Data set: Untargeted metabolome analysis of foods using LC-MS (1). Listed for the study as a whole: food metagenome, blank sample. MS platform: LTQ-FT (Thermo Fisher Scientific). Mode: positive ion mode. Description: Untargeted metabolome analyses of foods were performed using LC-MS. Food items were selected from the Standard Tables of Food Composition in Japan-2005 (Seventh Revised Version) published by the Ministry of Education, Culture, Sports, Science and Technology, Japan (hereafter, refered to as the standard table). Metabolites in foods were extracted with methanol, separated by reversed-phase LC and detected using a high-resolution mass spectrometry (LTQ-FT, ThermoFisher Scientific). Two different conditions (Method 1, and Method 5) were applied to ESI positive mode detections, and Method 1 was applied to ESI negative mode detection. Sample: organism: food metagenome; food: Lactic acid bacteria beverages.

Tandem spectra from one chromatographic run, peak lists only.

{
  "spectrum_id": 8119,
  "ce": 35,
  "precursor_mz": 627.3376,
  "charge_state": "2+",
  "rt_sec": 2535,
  "peaks": {"521.515": 100,"878.510": 79,"879.548": 36,"331.257": 14,"376.217": 11,"1041.566": 11,"439.884": 9,"1042.677": 7,"592.329": 6,"522.404": 5,"880.415": 4}
}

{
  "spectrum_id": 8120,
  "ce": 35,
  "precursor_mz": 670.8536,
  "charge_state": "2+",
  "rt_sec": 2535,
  "peaks": {"878.492": 100,"1041.617": 30,"521.348": 27,"634.467": 22,"879.542": 19,"707.354": 14,"463.272": 13,"570.976": 11,"300.040": 10,"1042.635": 8,"435.183": 7,"1140.689": 6,"418.151": 6,"635.417": 5,"439.791": 4}
}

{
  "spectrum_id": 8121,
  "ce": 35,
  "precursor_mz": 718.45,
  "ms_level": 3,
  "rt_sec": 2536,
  "peaks": {"700.438": 100,"534.252": 46,"690.380": 25,"516.257": 12,"569.001": 12,"682.409": 9,"587.155": 7,"672.698": 6,"629.328": 6,"498.267": 6,"535.182": 5}
}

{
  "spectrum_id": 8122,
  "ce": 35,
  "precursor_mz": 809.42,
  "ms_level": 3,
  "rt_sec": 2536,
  "peaks": {"598.420": 100,"791.798": 16,"462.353": 15,"792.458": 10,"422.257": 7,"566.260": 6,"405.421": 5,"377.380": 4}
}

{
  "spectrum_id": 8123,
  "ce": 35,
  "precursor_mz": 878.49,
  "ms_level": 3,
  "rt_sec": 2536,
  "peaks": {"634.410": 100,"746.531": 32,"861.701": 24,"861.061": 17,"617.409": 16,"502.502": 11,"781.577": 6,"609.482": 6}
}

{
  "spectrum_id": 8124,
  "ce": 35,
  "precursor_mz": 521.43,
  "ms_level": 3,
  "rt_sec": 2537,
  "peaks": {"455.320": 100,"391.254": 90,"408.298": 60,"512.724": 58,"464.940": 27,"439.970": 27,"464.246": 23,"391.932": 18,"260.936": 16,"513.550": 16,"233.133": 14,"217.189": 13,"502.576": 12,"441.907": 11,"317.790": 10,"480.180": 10,"382.818": 10,"456.927": 7,"440.857": 6,"455.964": 6,"473.826": 5,"244.967": 5,"339.339": 5}
}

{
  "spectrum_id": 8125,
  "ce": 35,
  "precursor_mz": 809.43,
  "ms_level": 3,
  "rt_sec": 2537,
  "peaks": {"598.449": 100,"580.483": 25,"791.597": 22,"462.370": 19,"677.287": 17,"405.212": 14,"566.136": 11,"377.402": 11,"353.715": 10,"694.448": 9,"562.645": 7,"232.104": 7,"411.392": 5,"712.482": 5,"531.087": 4,"660.216": 4}
}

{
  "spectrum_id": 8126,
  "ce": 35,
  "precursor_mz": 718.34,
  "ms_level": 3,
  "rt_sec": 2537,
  "peaks": {"700.312": 100,"534.350": 71,"682.597": 13,"541.014": 13,"568.912": 12,"664.659": 11,"690.383": 10,"480.348": 9,"419.535": 5,"523.230": 4,"438.589": 4,"506.308": 4}
}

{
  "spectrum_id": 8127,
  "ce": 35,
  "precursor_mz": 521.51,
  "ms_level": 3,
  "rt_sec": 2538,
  "peaks": {"391.300": 100,"408.253": 44,"455.611": 34,"439.784": 32,"318.049": 26,"512.563": 22,"464.518": 12,"334.307": 12,"260.973": 12,"446.506": 10,"447.356": 8,"513.390": 7,"245.099": 6,"493.281": 4}
}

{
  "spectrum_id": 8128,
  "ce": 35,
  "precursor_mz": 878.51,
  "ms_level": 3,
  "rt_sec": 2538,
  "peaks": {"634.482": 100,"861.505": 33,"746.435": 20,"617.449": 15,"502.374": 9,"860.639": 9}
}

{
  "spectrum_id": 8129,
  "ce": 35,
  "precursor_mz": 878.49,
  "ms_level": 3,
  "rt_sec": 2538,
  "peaks": {"634.353": 100,"861.357": 44,"617.446": 27,"746.546": 25,"609.656": 8,"502.238": 5}
}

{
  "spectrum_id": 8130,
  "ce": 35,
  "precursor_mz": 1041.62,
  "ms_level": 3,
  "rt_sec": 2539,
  "peaks": {"634.473": 100,"1024.599": 78,"781.466": 49,"1023.636": 49,"617.465": 26,"764.608": 22,"909.474": 21,"589.323": 18,"861.248": 7,"693.872": 7,"1006.060": 6,"735.580": 5,"562.517": 5,"736.425": 4}
}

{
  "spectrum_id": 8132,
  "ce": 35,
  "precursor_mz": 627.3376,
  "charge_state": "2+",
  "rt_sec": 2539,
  "peaks": {"521.456": 100,"878.477": 91,"879.540": 26,"1041.544": 13,"331.196": 13,"439.927": 10,"376.122": 10,"592.448": 7,"212.982": 7}
}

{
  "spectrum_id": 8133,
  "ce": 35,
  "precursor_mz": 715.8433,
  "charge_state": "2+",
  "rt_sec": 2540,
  "peaks": {"502.322": 100,"1139.604": 88,"929.385": 85,"700.364": 39,"695.379": 36,"697.886": 24,"826.522": 22,"1028.497": 21,"1196.557": 21,"642.308": 21,"534.237": 21,"605.347": 19,"690.361": 16,"566.477": 16,"462.361": 15,"941.373": 15,"569.317": 14,"1283.426": 13,"682.513": 12,"693.700": 10,"403.342": 9,"696.428": 9,"503.543": 9,"549.452": 8,"570.232": 7,"556.313": 7,"274.066": 7,"633.318": 7,"484.269": 7,"292.215": 7,"603.162": 6,"516.448": 6,"490.281": 6,"422.343": 5,"718.207": 5,"614.244": 5}
}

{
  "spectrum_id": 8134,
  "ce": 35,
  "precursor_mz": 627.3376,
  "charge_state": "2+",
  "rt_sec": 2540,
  "peaks": {"521.526": 100,"878.541": 88,"879.484": 37,"376.222": 13,"1041.567": 13,"331.170": 12,"440.007": 8,"592.363": 7,"1042.601": 7,"213.115": 6,"762.177": 5}
}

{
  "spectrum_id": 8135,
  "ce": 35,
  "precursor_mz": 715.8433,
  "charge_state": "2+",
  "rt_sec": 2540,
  "peaks": {"502.337": 100,"1139.512": 86,"929.399": 84,"700.354": 42,"695.386": 33,"605.316": 31,"534.360": 26,"826.545": 26,"642.337": 23,"706.927": 21,"1140.620": 20,"1196.586": 19,"696.416": 16,"697.734": 16,"566.362": 15,"1283.495": 14,"682.354": 14,"1028.462": 13,"569.223": 13,"633.358": 13,"516.234": 12,"930.455": 12,"274.129": 11,"570.288": 10,"941.498": 10,"690.475": 10,"484.400": 10,"422.253": 10,"292.127": 9,"490.275": 9,"503.315": 8,"548.251": 7,"587.345": 7,"462.461": 7,"643.118": 6,"549.295": 6}
}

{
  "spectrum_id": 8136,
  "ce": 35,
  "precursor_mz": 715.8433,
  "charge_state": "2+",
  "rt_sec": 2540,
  "peaks": {"502.332": 100,"929.446": 71,"1139.575": 70,"1140.586": 56,"707.059": 46,"930.473": 37,"700.351": 37,"503.356": 34,"695.285": 33,"534.378": 28,"696.415": 27,"605.339": 22,"570.322": 18,"826.457": 17,"1028.407": 17,"698.478": 15,"682.392": 15,"701.346": 14,"642.292": 13,"1197.528": 13,"690.448": 13,"566.385": 12,"827.496": 11,"642.951": 11,"292.058": 11,"274.170": 10,"516.257": 10,"1196.554": 10,"498.169": 9,"672.386": 9,"490.258": 9,"462.431": 9,"484.320": 8,"422.221": 8,"1284.598": 8,"606.399": 8}
}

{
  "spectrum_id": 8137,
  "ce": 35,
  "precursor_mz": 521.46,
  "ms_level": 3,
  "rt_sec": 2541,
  "peaks": {"391.357": 100,"512.765": 56,"455.190": 46,"408.246": 45,"464.518": 42,"261.093": 20,"382.709": 6,"311.363": 6,"439.868": 5,"317.878": 4}
}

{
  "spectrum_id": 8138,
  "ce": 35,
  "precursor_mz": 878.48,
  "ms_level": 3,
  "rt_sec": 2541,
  "peaks": {"634.470": 100,"746.462": 22,"617.405": 21,"861.619": 21,"502.452": 10,"860.676": 10,"616.452": 6}
}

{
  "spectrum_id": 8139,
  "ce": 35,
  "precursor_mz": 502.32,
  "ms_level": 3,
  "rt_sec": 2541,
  "peaks": {"484.330": 100,"355.236": 42,"268.194": 27,"292.150": 25,"211.040": 21,"466.344": 20,"183.109": 20,"415.187": 13,"405.390": 11,"337.208": 9,"274.254": 8,"387.263": 5,"421.307": 5,"327.343": 4}
}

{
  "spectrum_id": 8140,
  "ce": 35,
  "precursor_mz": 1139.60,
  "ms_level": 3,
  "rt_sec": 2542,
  "peaks": {"1121.691": 100,"1122.648": 59,"928.497": 29,"1103.771": 27,"718.195": 16,"1104.560": 16,"910.478": 11,"937.302": 11,"534.397": 10,"629.320": 9,"595.407": 8,"911.453": 8,"815.211": 8,"1094.666": 7,"470.311": 7,"980.416": 7,"929.757": 6,"876.923": 6,"1026.005": 6,"1111.580": 6,"938.398": 6,"452.229": 6,"601.530": 6,"1008.568": 5,"991.510": 5,"1068.957": 5,"807.525": 4,"579.231": 4,"682.441": 4,"779.336": 4,"429.712": 4,"945.340": 4}
}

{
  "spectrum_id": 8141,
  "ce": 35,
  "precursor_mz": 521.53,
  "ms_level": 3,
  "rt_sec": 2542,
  "peaks": {"391.443": 100,"512.795": 88,"408.171": 65,"261.070": 37,"440.009": 23,"464.487": 19,"455.212": 15,"441.125": 14,"245.230": 12,"325.448": 9,"505.472": 8,"317.836": 7,"441.734": 6,"513.624": 6,"433.314": 6,"252.998": 5,"503.407": 5,"504.123": 5,"502.648": 5,"270.148": 4,"409.364": 4}
}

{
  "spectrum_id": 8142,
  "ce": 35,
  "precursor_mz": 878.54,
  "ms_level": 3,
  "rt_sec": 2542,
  "peaks": {"634.405": 100,"861.282": 26,"746.560": 24,"617.499": 15,"502.432": 13,"609.429": 4}
}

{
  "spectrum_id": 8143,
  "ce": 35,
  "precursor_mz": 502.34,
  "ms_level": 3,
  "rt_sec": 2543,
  "peaks": {"484.368": 100,"355.238": 49,"268.120": 27,"292.155": 27,"274.173": 21,"415.199": 18,"337.160": 17,"183.133": 17,"387.326": 15,"210.948": 10,"405.312": 9,"466.315": 8,"147.877": 7,"327.222": 6}
}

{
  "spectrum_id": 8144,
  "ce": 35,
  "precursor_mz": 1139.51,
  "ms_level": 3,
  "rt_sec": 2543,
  "peaks": {"1121.557": 100,"1122.433": 56,"928.456": 19,"911.600": 17,"1104.247": 16,"1008.858": 15,"823.686": 14,"629.272": 10,"955.624": 8,"808.524": 7,"779.498": 7,"912.237": 7,"929.363": 7,"417.851": 6,"956.758": 6,"945.654": 6,"719.300": 6,"882.280": 5,"466.068": 5,"409.075": 5,"595.086": 5,"910.365": 5,"745.145": 5,"432.074": 4,"1006.333": 4,"700.524": 4,"614.483": 4}
}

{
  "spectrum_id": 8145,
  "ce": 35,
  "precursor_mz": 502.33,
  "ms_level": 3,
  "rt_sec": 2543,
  "peaks": {"484.370": 100,"355.298": 51,"415.305": 32,"211.139": 25,"292.164": 20,"183.163": 17,"337.269": 15,"268.180": 14,"274.058": 12,"466.373": 10,"327.229": 8,"405.422": 6,"323.284": 4}
}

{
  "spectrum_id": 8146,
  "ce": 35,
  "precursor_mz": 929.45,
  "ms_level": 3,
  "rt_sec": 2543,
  "peaks": {"911.345": 100,"912.399": 86,"894.622": 41,"718.374": 39,"799.356": 30,"893.719": 26,"534.309": 24,"700.503": 20,"797.951": 20,"690.371": 20,"901.625": 19,"866.363": 15,"746.184": 14,"752.298": 13,"569.454": 11,"770.127": 11,"841.339": 11,"694.220": 11,"550.958": 10,"647.370": 9,"762.512": 8,"796.222": 8,"581.125": 8,"629.256": 8,"605.274": 8,"674.517": 7,"780.800": 6,"734.541": 6,"449.317": 6,"620.649": 5,"763.161": 5,"516.558": 5,"402.203": 5,"695.360": 5}
}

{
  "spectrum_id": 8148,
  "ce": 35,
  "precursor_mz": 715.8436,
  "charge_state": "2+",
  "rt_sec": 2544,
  "peaks": {"502.335": 100,"929.420": 81,"1139.552": 77,"700.365": 37,"695.380": 35,"826.549": 32,"1196.587": 26,"605.362": 25,"1028.481": 24,"566.342": 23,"642.440": 19,"1283.483": 18,"534.320": 17,"697.812": 16,"706.972": 12,"569.265": 12,"274.081": 10,"690.400": 10,"292.078": 10,"462.351": 8,"516.357": 8,"422.399": 8,"484.375": 8,"696.400": 7,"682.322": 7,"941.435": 7,"490.356": 7,"549.447": 7,"498.227": 7,"570.381": 7,"503.347": 7,"551.171": 6,"586.742": 6,"698.566": 5,"616.226": 5,"629.408": 5}
}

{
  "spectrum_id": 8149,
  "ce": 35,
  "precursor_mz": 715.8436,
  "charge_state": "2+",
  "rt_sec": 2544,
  "peaks": {"502.310": 100,"1139.594": 100,"929.423": 80,"700.365": 54,"695.409": 41,"605.332": 31,"534.353": 28,"826.505": 28,"698.150": 26,"642.297": 23,"1196.533": 22,"1140.557": 19,"706.998": 18,"1028.414": 17,"503.417": 16,"696.400": 16,"422.371": 16,"930.404": 16,"566.450": 15,"570.221": 15,"516.245": 13,"682.377": 13,"633.450": 12,"292.125": 11,"274.203": 11,"690.387": 10,"569.173": 10,"498.209": 9,"1283.576": 9,"941.592": 9,"479.318": 8,"484.454": 8,"1284.498": 7,"701.459": 7,"551.343": 7,"587.183": 6}
}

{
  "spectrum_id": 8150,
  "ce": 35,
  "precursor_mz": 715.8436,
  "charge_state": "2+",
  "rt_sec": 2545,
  "peaks": {"502.370": 100,"1139.568": 81,"929.457": 69,"707.024": 54,"1140.518": 47,"930.465": 40,"700.346": 33,"695.384": 31,"503.404": 29,"534.248": 28,"642.647": 24,"605.313": 22,"826.406": 20,"696.483": 20,"697.682": 18,"698.645": 17,"1196.600": 15,"682.321": 14,"484.345": 14,"633.661": 13,"569.265": 12,"274.096": 12,"570.316": 12,"701.336": 11,"422.330": 11,"1028.713": 11,"462.357": 10,"516.302": 10,"566.394": 10,"1283.591": 9,"1284.638": 9,"291.930": 9,"1197.723": 9,"606.340": 8,"535.403": 8,"941.649": 7}
}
